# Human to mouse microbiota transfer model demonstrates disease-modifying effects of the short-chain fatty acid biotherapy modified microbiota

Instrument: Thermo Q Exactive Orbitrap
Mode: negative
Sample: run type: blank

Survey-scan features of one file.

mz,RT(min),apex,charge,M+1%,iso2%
420.822,18.17,4.1e4,-,-,-
255.901,18.18,1.3e5,-,-,-
434.843,18.18,8.9e4,-,-,-
306.898,18.18,8.0e4,-,-,-
312.917,18.18,5.7e4,-,-,-
344.877,18.18,4.0e4,-,-,-
556.779,18.18,3.9e4,-,-,-
388.832,18.20,8.8e4,-,-,-
247.912,18.20,8.2e4,-,-,-
368.870,18.20,6.2e4,-,-,-
358.857,18.20,5.7e4,-,-,-
414.847,18.20,3.3e4,-,-,-
220.088,18.20,3.2e4,-,-,-
198.106,18.21,1.4e5,-,-,-
372.859,18.21,4.2e4,-,-,-
473.804,18.21,3.6e4,-,-,-
594.744,18.21,3.5e4,-,-,-
352.894,18.21,3.4e4,-,-,-
285.878,18.23,6.8e4,-,-,-
361.865,18.23,6.5e4,-,-,-
422.835,18.23,4.6e4,-,-,-
505.793,18.23,3.6e4,-,-,-
235.905,18.25,1.3e5,-,-,-
227.916,18.25,6.6e4,-,-,-
300.894,18.25,5.1e4,-,-,-
378.830,18.25,5.1e4,-,-,-
437.809,18.25,4.1e4,-,-,-
258.909,18.25,3.9e4,-,-,-
312.901,18.25,3.7e4,-,-,-
375.826,18.25,3.7e4,-,-,-
288.885,18.26,1.5e5,-,-,-
232.896,18.26,4.9e4,-,-,-
167.932,18.28,3.5e4,-,-,-
208.935,18.30,7.0e4,-,-,-
173.957,18.30,6.0e4,-,-,-
322.863,18.30,6.0e4,-,-,-
96.985,18.30,5.0e4,-,-,-
238.914,18.30,4.8e4,-,-,-
523.778,18.30,3.7e4,-,-,-
395.822,18.30,3.6e4,-,-,-
